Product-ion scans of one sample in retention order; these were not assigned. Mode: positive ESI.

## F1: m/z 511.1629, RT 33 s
138.054 [9]
139.055 [6]
144.059 [6]
163.061 [7]
168.063 [7]
204.088 [24]
205.085 [8]
347.095 [13]
365.106 [45]
366.107 [5]
367.147 [5]
396.423 [7]
435.130 [9]
511.163 [100]

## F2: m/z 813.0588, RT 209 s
234.989 [7]
248.985 [6]
292.976 [10]
396.045 [4]
418.025 [100]
419.026 [11]
420.021 [14]

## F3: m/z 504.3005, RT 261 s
124.081 [6]
133.084 [24]
177.113 [11]
221.135 [6]
232.126 [4]
243.148 [5]
406.246 [22]
406.752 [27]
407.255 [5]
414.761 [100]
415.262 [56]
415.762 [13]
417.238 [8]
418.238 [4]
504.297 [14]

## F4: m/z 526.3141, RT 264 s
124.080 [21]
133.086 [20]
146.093 [8]
155.096 [6]
175.097 [13]
177.109 [29]
221.137 [8]
243.150 [11]
295.691 [5]
384.231 [6]
428.262 [36]
428.766 [17]
429.266 [7]
436.774 [100]
437.274 [65]
437.776 [43]
439.252 [10]
439.758 [10]
440.262 [7]
526.308 [21]

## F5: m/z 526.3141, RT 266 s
102.066 [12]
124.081 [7]
133.086 [51]
134.090 [7]
155.098 [10]
177.110 [22]
178.115 [7]
199.122 [6]
221.139 [12]
265.169 [5]
274.180 [5]
295.688 [7]
428.260 [26]
428.761 [15]
429.254 [7]
436.774 [100]
437.275 [59]
437.777 [15]
439.251 [10]
445.777 [6]
503.306 [5]
526.315 [27]

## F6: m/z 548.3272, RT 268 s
89.065 [3]
102.067 [9]
124.078 [11]
133.085 [28]
155.096 [8]
177.111 [11]
199.128 [5]
221.138 [6]
436.760 [6]
450.272 [21]
450.774 [8]
458.788 [100]
459.289 [72]
459.791 [27]
460.284 [5]
460.796 [5]
461.266 [6]
461.768 [4]
548.329 [33]

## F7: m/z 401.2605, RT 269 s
102.066 [10]
124.081 [6]
133.086 [71]
146.094 [7]
155.097 [30]
177.112 [58]
178.113 [8]
188.103 [6]
199.124 [28]
221.136 [69]
243.150 [29]
265.165 [13]
287.176 [8]
309.191 [6]
340.211 [11]
362.220 [16]
384.235 [100]
384.736 [59]
385.239 [13]
392.748 [26]
393.246 [10]
397.239 [6]

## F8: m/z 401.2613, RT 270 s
102.067 [6]
124.080 [6]
133.086 [32]
155.097 [20]
177.112 [41]
199.124 [28]
221.137 [39]
222.141 [5]
232.130 [7]
243.150 [25]
265.164 [20]
309.190 [6]
340.206 [7]
353.215 [6]
362.220 [8]
384.234 [100]
384.737 [26]
385.238 [13]
385.737 [4]
392.748 [18]
393.248 [13]
395.223 [9]

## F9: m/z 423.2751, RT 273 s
102.066 [6]
124.079 [6]
133.085 [44]
155.098 [13]
177.112 [48]
199.125 [25]
221.138 [34]
243.150 [19]
265.163 [21]
287.176 [5]
309.192 [7]
353.218 [5]
362.219 [5]
362.722 [4]
384.233 [5]
406.248 [100]
406.750 [32]
407.251 [11]
414.762 [51]
415.260 [16]
415.763 [5]
417.239 [5]

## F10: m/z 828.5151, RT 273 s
133.085 [14]
177.113 [11]
811.485 [13]
828.514 [100]

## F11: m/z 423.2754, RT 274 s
102.066 [17]
124.080 [12]
133.085 [77]
146.092 [8]
155.098 [16]
166.089 [6]
177.112 [70]
199.125 [34]
221.138 [44]
243.152 [32]
265.165 [27]
287.178 [7]
309.193 [7]
353.220 [12]
384.237 [7]
406.249 [100]
406.750 [44]
407.250 [23]
414.762 [71]
415.262 [20]
415.764 [17]
423.274 [7]

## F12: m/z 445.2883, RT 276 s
102.067 [9]
133.086 [54]
155.098 [13]
177.111 [44]
178.115 [5]
199.124 [17]
221.138 [43]
243.150 [27]
265.164 [19]
295.689 [5]
309.191 [12]
353.216 [5]
384.236 [6]
406.247 [7]
428.261 [100]
428.762 [44]
429.264 [15]
436.776 [85]
437.276 [31]
437.776 [6]
439.254 [7]
445.286 [7]

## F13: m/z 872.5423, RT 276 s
133.084 [18]
177.116 [4]
855.514 [11]
856.509 [12]
857.516 [4]
872.542 [100]

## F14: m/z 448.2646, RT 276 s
124.082 [14]
133.085 [100]
155.098 [22]
166.089 [12]
177.111 [95]
178.113 [14]
199.125 [34]
210.114 [22]
221.138 [65]
243.148 [32]
265.164 [29]
309.190 [15]
428.262 [73]
428.763 [94]
429.266 [44]
429.763 [12]
436.776 [36]
437.276 [98]
437.777 [33]
438.278 [12]
439.250 [33]
439.757 [20]

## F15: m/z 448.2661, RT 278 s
102.067 [22]
124.080 [16]
133.085 [83]
134.090 [14]
155.098 [28]
177.111 [100]
199.124 [47]
221.136 [57]
232.128 [17]
243.151 [31]
265.163 [24]
353.212 [17]
384.232 [15]
428.259 [75]
428.761 [88]
429.265 [47]
429.763 [21]
436.775 [49]
437.275 [77]
437.777 [24]
438.276 [18]
439.250 [30]

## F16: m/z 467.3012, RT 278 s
102.067 [17]
124.080 [9]
133.085 [65]
155.097 [8]
177.111 [41]
199.124 [18]
221.137 [35]
230.151 [7]
243.151 [26]
265.164 [25]
295.691 [8]
309.190 [7]
428.261 [9]
436.774 [9]
450.274 [82]
450.776 [38]
451.274 [12]
458.788 [100]
459.290 [47]
459.788 [14]
461.266 [7]
467.301 [19]

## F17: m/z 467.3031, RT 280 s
102.067 [13]
124.080 [7]
133.086 [41]
155.098 [10]
177.112 [27]
199.124 [13]
221.137 [36]
243.151 [18]
265.165 [13]
295.690 [4]
309.192 [5]
353.214 [6]
428.261 [6]
450.275 [63]
450.775 [30]
451.277 [7]
458.788 [100]
459.290 [47]
459.791 [16]
460.292 [4]
461.265 [7]
467.301 [11]

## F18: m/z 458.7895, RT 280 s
102.066 [21]
111.072 [16]
117.090 [7]
124.081 [17]
133.086 [100]
134.093 [7]
155.099 [28]
175.098 [7]
177.111 [87]
199.124 [30]
221.138 [56]
222.142 [13]
243.149 [30]
244.148 [7]
265.161 [30]
310.199 [7]
318.205 [10]
353.211 [11]
450.272 [41]
450.773 [24]
451.277 [12]
458.789 [25]

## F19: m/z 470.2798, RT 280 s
102.067 [10]
133.085 [60]
134.090 [13]
155.098 [11]
177.111 [56]
199.123 [15]
221.137 [32]
232.127 [10]
243.151 [27]
252.166 [11]
265.163 [23]
406.247 [10]
450.276 [53]
450.776 [57]
451.275 [20]
458.789 [100]
459.288 [91]
459.790 [27]
460.290 [11]
461.266 [25]
467.303 [18]
467.798 [15]

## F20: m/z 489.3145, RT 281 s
102.066 [10]
124.079 [6]
133.085 [35]
155.099 [6]
177.112 [23]
199.124 [11]
221.136 [16]
232.126 [4]
243.151 [18]
265.162 [14]
287.179 [7]
295.690 [4]
309.188 [6]
472.287 [36]
472.789 [19]
473.290 [8]
480.800 [100]
481.303 [49]
481.804 [12]
482.303 [4]
483.276 [7]
489.313 [26]

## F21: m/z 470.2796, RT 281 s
124.080 [12]
133.085 [63]
177.112 [81]
188.099 [13]
199.125 [28]
210.117 [13]
221.138 [69]
243.150 [31]
252.166 [19]
265.164 [25]
450.275 [71]
450.776 [73]
451.275 [27]
451.777 [13]
458.788 [100]
459.288 [99]
459.791 [28]
460.290 [13]
461.266 [35]
461.771 [12]
467.301 [24]
467.802 [24]

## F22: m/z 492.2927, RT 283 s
102.066 [10]
124.080 [6]
133.086 [45]
134.087 [7]
177.112 [34]
199.125 [8]
221.137 [24]
243.151 [10]
265.164 [10]
295.690 [7]
309.192 [6]
472.287 [43]
472.790 [32]
473.289 [10]
480.801 [74]
481.302 [100]
481.803 [18]
482.309 [5]
483.277 [18]
483.784 [8]
489.313 [11]
489.814 [17]

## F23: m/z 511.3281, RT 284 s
102.067 [13]
124.080 [6]
133.086 [38]
155.098 [5]
177.112 [24]
199.125 [9]
221.139 [13]
243.150 [7]
265.164 [10]
295.689 [6]
309.190 [5]
317.705 [4]
397.243 [4]
494.300 [34]
494.802 [16]
495.307 [8]
502.814 [100]
503.316 [54]
503.818 [17]
504.316 [6]
505.290 [5]
511.327 [36]

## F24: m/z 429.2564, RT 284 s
102.068 [14]
124.077 [15]
133.084 [48]
145.050 [100]
155.096 [13]
177.114 [51]
199.126 [24]
221.137 [44]
230.151 [19]
243.151 [27]
265.164 [20]
277.127 [15]
309.190 [11]
353.214 [18]
362.222 [67]
362.726 [25]
363.226 [11]
370.735 [36]
373.213 [12]
411.734 [21]
412.236 [13]
420.740 [14]

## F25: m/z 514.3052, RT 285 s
102.067 [12]
133.085 [50]
177.112 [36]
199.123 [8]
221.137 [17]
243.151 [14]
252.165 [8]
265.164 [10]
274.180 [7]
494.301 [25]
494.803 [24]
495.305 [12]
502.813 [64]
503.315 [100]
503.817 [34]
504.317 [16]
505.292 [23]
505.793 [7]
511.326 [16]
511.828 [35]
512.329 [11]
514.305 [7]

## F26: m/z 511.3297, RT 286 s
102.067 [8]
124.080 [9]
133.086 [37]
155.099 [3]
177.112 [18]
199.123 [4]
221.138 [13]
243.152 [6]
265.164 [7]
295.689 [6]
309.191 [4]
317.705 [3]
353.217 [4]
494.302 [24]
494.801 [15]
495.302 [5]
502.814 [100]
503.316 [53]
503.817 [18]
504.318 [5]
505.292 [5]
511.327 [41]

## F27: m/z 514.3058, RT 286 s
102.067 [10]
124.080 [12]
133.086 [57]
177.111 [35]
199.125 [9]
221.137 [19]
243.152 [12]
265.164 [13]
295.691 [10]
494.300 [21]
494.803 [26]
495.304 [9]
502.814 [57]
503.316 [100]
503.817 [38]
504.315 [12]
505.293 [22]
505.793 [9]
511.324 [23]
511.827 [42]
512.331 [16]
514.305 [8]

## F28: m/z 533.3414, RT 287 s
102.067 [11]
124.080 [11]
133.086 [39]
134.088 [5]
155.098 [6]
177.111 [21]
199.125 [4]
221.137 [11]
243.150 [10]
265.165 [5]
295.691 [8]
309.189 [5]
353.216 [6]
516.314 [22]
516.815 [13]
517.318 [4]
524.828 [100]
525.330 [57]
525.831 [18]
526.330 [8]
527.306 [8]
533.342 [56]

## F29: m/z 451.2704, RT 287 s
102.067 [18]
133.085 [61]
145.049 [100]
155.097 [13]
177.112 [35]
199.124 [25]
221.137 [42]
230.153 [12]
243.150 [27]
265.165 [26]
295.690 [20]
296.190 [15]
353.217 [12]
384.234 [80]
384.735 [17]
392.748 [56]
393.246 [23]
433.752 [26]
434.254 [18]
442.755 [29]
443.258 [21]
451.269 [16]

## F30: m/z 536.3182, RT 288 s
102.067 [11]
124.080 [12]
133.085 [44]
155.100 [8]
177.112 [33]
199.125 [12]
221.138 [20]
243.151 [9]
265.163 [8]
516.313 [17]
516.815 [19]
517.313 [15]
524.827 [78]
525.329 [100]
525.830 [38]
526.332 [12]
527.308 [18]
527.808 [8]
533.340 [33]
533.844 [54]
534.343 [25]
536.321 [8]

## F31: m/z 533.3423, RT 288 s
102.066 [13]
124.080 [9]
133.086 [44]
134.089 [4]
155.099 [6]
177.111 [30]
199.124 [6]
221.138 [14]
243.152 [6]
265.164 [7]
295.690 [7]
309.190 [4]
317.703 [5]
516.312 [18]
516.815 [14]
517.314 [5]
524.827 [100]
525.328 [67]
525.830 [28]
526.332 [6]
527.304 [9]
533.339 [77]

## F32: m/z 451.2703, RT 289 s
99.043 [9]
133.085 [29]
145.048 [100]
155.099 [9]
177.111 [39]
199.124 [42]
221.137 [25]
232.125 [8]
233.101 [8]
243.150 [31]
265.164 [16]
295.693 [21]
339.713 [9]
353.214 [14]
384.232 [62]
384.734 [17]
392.747 [38]
393.251 [29]
433.750 [22]
434.250 [10]
442.759 [18]
451.276 [13]

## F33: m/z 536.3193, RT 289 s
102.067 [15]
124.080 [20]
133.085 [57]
177.111 [53]
199.125 [10]
221.138 [26]
243.150 [17]
265.163 [24]
274.177 [9]
516.314 [19]
516.813 [22]
517.316 [9]
524.827 [87]
525.328 [100]
525.830 [46]
526.329 [14]
527.304 [10]
527.808 [15]
533.340 [52]
533.841 [62]
534.342 [29]
536.318 [13]

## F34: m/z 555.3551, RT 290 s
102.067 [19]
124.080 [9]
133.086 [52]
155.098 [6]
177.112 [21]
199.122 [4]
221.137 [8]
243.150 [4]
265.164 [5]
295.692 [6]
309.189 [4]
317.704 [4]
353.219 [3]
538.330 [12]
538.830 [8]
546.841 [100]
547.343 [48]
547.842 [16]
548.342 [5]
549.318 [3]
549.815 [3]
555.354 [75]

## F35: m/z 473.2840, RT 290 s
99.044 [12]
102.067 [12]
133.085 [34]
145.049 [100]
146.053 [9]
177.112 [27]
199.124 [17]
221.137 [32]
243.151 [16]
265.164 [13]
295.690 [17]
317.702 [12]
323.686 [11]
406.249 [38]
406.750 [25]
414.760 [45]
415.263 [17]
455.765 [28]
456.265 [13]
464.769 [31]
465.267 [17]
473.282 [30]

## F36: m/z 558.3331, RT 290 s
102.066 [19]
124.080 [10]
131.069 [12]
133.085 [59]
155.097 [15]
177.111 [49]
221.136 [26]
243.150 [11]
265.166 [10]
295.689 [13]
538.325 [12]
538.828 [28]
539.332 [10]
546.840 [100]
547.342 [84]
547.841 [63]
548.342 [21]
549.318 [14]
555.353 [55]
555.855 [94]
556.357 [58]
558.333 [15]

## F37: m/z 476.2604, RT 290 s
124.080 [21]
133.085 [47]
145.049 [100]
155.098 [11]
177.112 [29]
199.122 [19]
221.136 [24]
230.155 [22]
243.150 [23]
252.167 [11]
265.163 [26]
406.248 [23]
406.753 [28]
414.761 [32]
415.264 [23]
417.239 [13]
455.763 [26]
456.266 [25]
464.768 [24]
465.272 [30]
473.279 [29]
473.785 [30]

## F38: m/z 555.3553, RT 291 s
102.067 [13]
124.080 [12]
131.070 [5]
133.086 [44]
146.092 [7]
175.095 [4]
177.112 [22]
221.138 [11]
243.150 [4]
265.165 [6]
295.690 [9]
309.190 [4]
317.704 [5]
524.821 [5]
538.326 [18]
538.828 [6]
546.840 [100]
547.343 [55]
547.845 [19]
548.344 [4]
549.322 [6]
555.353 [73]

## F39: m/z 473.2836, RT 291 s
102.068 [10]
133.086 [32]
145.049 [100]
146.052 [10]
177.112 [28]
199.124 [14]
221.137 [34]
243.151 [14]
265.166 [15]
295.689 [13]
309.192 [10]
353.219 [11]
406.249 [19]
406.751 [16]
414.761 [49]
415.262 [20]
455.764 [27]
456.266 [14]
456.765 [10]
464.769 [32]
465.270 [14]
473.282 [25]

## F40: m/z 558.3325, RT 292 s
102.066 [15]
133.085 [56]
134.088 [9]
155.098 [12]
177.111 [36]
221.138 [37]
243.149 [16]
252.163 [11]
265.162 [17]
295.686 [11]
538.328 [18]
538.830 [21]
539.327 [13]
546.841 [100]
547.343 [99]
547.845 [50]
548.338 [17]
549.311 [15]
549.819 [11]
555.352 [75]
555.854 [96]
556.354 [56]

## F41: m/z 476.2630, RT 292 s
124.081 [21]
133.086 [37]
145.049 [100]
146.055 [15]
155.097 [14]
177.111 [31]
188.097 [14]
189.077 [13]
199.124 [33]
221.137 [31]
243.148 [20]
265.164 [19]
274.180 [16]
406.246 [28]
414.761 [24]
415.266 [17]
417.241 [14]
455.764 [14]
456.262 [29]
464.772 [24]
465.269 [13]
473.788 [19]

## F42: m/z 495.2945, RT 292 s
102.066 [14]
133.086 [42]
145.049 [100]
146.053 [12]
177.110 [25]
199.124 [12]
221.138 [22]
243.150 [16]
252.166 [11]
265.163 [13]
295.690 [16]
428.262 [25]
428.762 [11]
436.774 [52]
437.276 [21]
437.779 [10]
477.777 [44]
478.279 [16]
486.783 [40]
487.285 [24]
487.786 [10]
495.296 [52]

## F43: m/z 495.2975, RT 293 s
99.044 [10]
102.067 [15]
124.080 [11]
133.086 [32]
145.049 [100]
177.111 [21]
199.124 [8]
221.138 [21]
233.103 [7]
243.151 [14]
265.165 [10]
295.689 [12]
428.261 [13]
428.761 [10]
436.775 [28]
437.274 [16]
477.776 [23]
478.279 [15]
486.782 [25]
487.287 [16]
487.786 [8]
495.297 [35]

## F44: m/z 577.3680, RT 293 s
102.067 [10]
124.079 [7]
133.085 [28]
144.076 [4]
146.093 [4]
155.099 [4]
177.111 [21]
221.137 [8]
243.150 [5]
252.165 [5]
265.164 [4]
295.691 [5]
317.702 [4]
546.836 [4]
560.338 [9]
560.840 [7]
568.853 [92]
569.354 [51]
569.854 [13]
570.360 [7]
571.326 [4]
577.367 [100]

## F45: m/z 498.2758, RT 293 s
133.085 [36]
145.049 [100]
177.111 [26]
221.138 [22]
243.149 [14]
252.165 [13]
265.163 [23]
274.179 [12]
295.690 [16]
296.191 [12]
428.262 [21]
428.762 [14]
436.773 [35]
437.276 [23]
437.775 [12]
477.776 [27]
478.280 [30]
486.782 [24]
487.284 [38]
487.787 [14]
495.297 [29]
495.797 [67]

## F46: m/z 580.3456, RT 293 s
102.068 [15]
133.085 [48]
155.101 [10]
175.094 [7]
177.111 [23]
199.124 [7]
221.135 [24]
230.150 [8]
243.149 [10]
265.166 [7]
560.336 [14]
560.837 [8]
568.853 [62]
569.353 [64]
569.856 [57]
570.354 [9]
571.331 [10]
571.833 [10]
577.367 [100]
577.869 [64]
578.368 [65]
580.346 [16]

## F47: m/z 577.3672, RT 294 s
102.067 [20]
124.079 [12]
131.069 [4]
133.085 [40]
134.089 [4]
146.094 [4]
155.098 [9]
175.093 [4]
177.112 [28]
199.132 [5]
221.136 [11]
243.149 [5]
265.164 [6]
295.690 [5]
560.335 [9]
560.846 [9]
561.338 [3]
568.853 [72]
569.354 [47]
569.852 [15]
570.357 [3]
577.365 [100]

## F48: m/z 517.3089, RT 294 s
102.067 [23]
124.079 [11]
133.085 [41]
145.049 [90]
177.111 [22]
199.124 [10]
221.137 [29]
243.151 [16]
265.163 [9]
295.688 [19]
317.702 [11]
353.218 [9]
450.273 [14]
458.786 [38]
459.290 [21]
459.786 [13]
499.790 [42]
500.292 [26]
508.794 [53]
509.295 [30]
509.795 [12]
517.308 [100]

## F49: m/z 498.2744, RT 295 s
102.066 [16]
124.079 [15]
133.085 [47]
145.049 [100]
177.112 [28]
199.123 [24]
221.137 [30]
243.148 [14]
265.166 [17]
277.130 [14]
295.689 [16]
428.261 [30]
436.776 [32]
437.273 [40]
477.777 [14]
478.281 [26]
478.777 [13]
486.782 [28]
487.280 [25]
495.296 [34]
495.797 [43]
496.301 [18]

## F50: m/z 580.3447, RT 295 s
102.067 [20]
124.081 [16]
133.085 [48]
155.100 [15]
177.112 [45]
178.114 [9]
199.123 [18]
221.137 [23]
243.148 [12]
265.166 [13]
524.823 [15]
560.336 [20]
560.840 [15]
568.855 [100]
569.350 [61]
569.854 [47]
570.356 [24]
571.829 [12]
577.363 [72]
577.866 [58]
578.366 [76]
580.344 [24]

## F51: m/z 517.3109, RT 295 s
99.043 [12]
102.067 [18]
124.079 [11]
133.085 [43]
145.049 [100]
146.052 [11]
177.111 [22]
221.136 [16]
233.102 [9]
243.150 [11]
265.163 [12]
295.689 [14]
450.273 [12]
450.776 [9]
458.786 [36]
459.288 [22]
499.789 [31]
500.293 [18]
508.796 [53]
509.296 [23]
509.796 [9]
517.308 [81]

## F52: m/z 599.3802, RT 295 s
102.066 [11]
124.080 [8]
133.085 [27]
134.091 [3]
146.093 [3]
155.099 [5]
177.111 [12]
221.138 [9]
230.152 [3]
243.153 [5]
252.162 [4]
265.159 [4]
295.689 [4]
309.191 [3]
525.327 [3]
582.353 [6]
582.863 [3]
590.868 [54]
591.367 [39]
591.870 [15]
592.361 [5]
599.379 [100]

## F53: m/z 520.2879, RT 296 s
133.085 [37]
145.049 [100]
146.052 [10]
177.111 [27]
221.137 [22]
233.100 [10]
243.150 [14]
295.690 [13]
296.189 [10]
450.271 [10]
450.778 [11]
458.787 [16]
459.289 [25]
499.787 [12]
500.291 [31]
500.790 [11]
508.794 [26]
509.297 [32]
517.309 [45]
517.811 [59]
518.310 [21]
520.285 [13]

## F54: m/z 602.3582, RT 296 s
124.081 [13]
133.085 [28]
155.099 [13]
156.101 [6]
177.109 [33]
221.138 [20]
230.154 [6]
243.148 [12]
274.180 [8]
295.690 [8]
377.144 [14]
538.316 [7]
582.857 [8]
590.864 [60]
591.365 [40]
591.867 [27]
592.365 [8]
593.341 [8]
599.378 [100]
599.883 [86]
600.381 [55]
602.356 [12]

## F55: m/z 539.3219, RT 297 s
102.066 [11]
124.080 [13]
133.085 [40]
145.049 [95]
146.053 [9]
155.100 [10]
177.111 [26]
221.136 [14]
243.152 [12]
265.165 [9]
295.690 [19]
339.717 [10]
472.290 [14]
480.799 [27]
481.303 [17]
481.800 [10]
521.802 [35]
522.304 [25]
530.811 [34]
531.307 [34]
531.809 [14]
539.321 [100]

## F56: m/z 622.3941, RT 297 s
102.066 [25]
111.071 [7]
124.080 [32]
133.085 [67]
146.092 [6]
155.096 [10]
168.107 [7]
177.112 [38]
199.123 [7]
221.138 [19]
222.141 [6]
309.689 [7]
362.223 [6]
591.856 [6]
604.367 [12]
604.862 [7]
612.878 [100]
613.377 [78]
613.882 [20]
614.386 [10]
615.866 [9]
622.394 [46]

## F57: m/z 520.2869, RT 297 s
133.085 [49]
134.091 [13]
145.049 [100]
155.098 [13]
177.111 [41]
199.124 [25]
221.137 [32]
243.151 [26]
252.168 [17]
265.163 [17]
295.689 [17]
296.194 [17]
450.780 [14]
458.789 [32]
459.289 [32]
499.788 [22]
500.294 [16]
508.799 [44]
509.296 [30]
517.307 [38]
517.810 [52]
518.306 [25]

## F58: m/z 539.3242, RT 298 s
99.043 [9]
102.067 [15]
124.080 [14]
133.086 [47]
145.050 [100]
146.052 [9]
146.092 [9]
155.099 [11]
177.111 [23]
221.136 [19]
243.149 [10]
265.165 [9]
295.690 [16]
472.288 [9]
480.800 [31]
481.302 [14]
521.804 [31]
522.306 [22]
530.809 [50]
531.310 [41]
531.811 [11]
539.322 [94]

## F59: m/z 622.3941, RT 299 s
102.067 [14]
124.081 [15]
133.084 [61]
146.094 [9]
177.111 [27]
221.137 [12]
243.081 [7]
243.145 [10]
265.160 [9]
311.079 [11]
317.699 [21]
377.146 [9]
378.149 [9]
379.160 [9]
397.233 [10]
604.357 [9]
604.858 [8]
612.878 [100]
613.381 [46]
613.879 [27]
614.381 [7]
622.391 [39]

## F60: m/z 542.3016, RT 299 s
99.042 [16]
102.066 [17]
133.085 [38]
145.049 [98]
146.051 [17]
155.096 [17]
177.112 [41]
221.136 [46]
243.150 [15]
295.690 [20]
480.799 [20]
481.300 [29]
521.802 [25]
522.303 [22]
522.807 [15]
530.811 [32]
531.309 [44]
531.814 [22]
539.322 [75]
539.824 [100]
540.324 [53]
542.298 [14]

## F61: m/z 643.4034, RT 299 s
102.067 [9]
117.090 [6]
124.080 [15]
133.087 [22]
146.095 [9]
155.097 [9]
177.111 [17]
178.117 [6]
221.136 [5]
295.696 [6]
333.061 [82]
334.065 [14]
335.060 [10]
336.069 [6]
378.156 [4]
397.250 [4]
634.892 [42]
635.393 [24]
635.898 [10]
643.404 [100]

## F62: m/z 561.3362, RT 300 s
102.066 [8]
124.080 [9]
133.085 [36]
134.091 [5]
145.049 [68]
146.052 [5]
155.098 [7]
177.112 [16]
221.137 [8]
243.151 [5]
295.692 [8]
296.192 [7]
317.704 [5]
323.681 [6]
502.814 [11]
503.315 [11]
543.818 [18]
544.318 [14]
544.818 [5]
552.820 [28]
553.325 [16]
561.336 [100]

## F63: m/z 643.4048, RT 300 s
102.066 [8]
133.085 [29]
146.093 [7]
175.096 [3]
177.112 [18]
244.098 [4]
265.163 [6]
295.692 [4]
333.062 [62]
334.067 [4]
377.150 [4]
379.166 [6]
634.894 [40]
635.389 [16]
635.889 [9]
637.352 [6]
643.406 [100]

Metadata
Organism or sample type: Homo sapiens
Mass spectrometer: maXis
Study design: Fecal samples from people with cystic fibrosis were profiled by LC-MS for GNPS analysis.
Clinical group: cystic fibrosis
Material: feces
Dataset: CF Fecal study
Keywords: cystic fibrosis, fecal
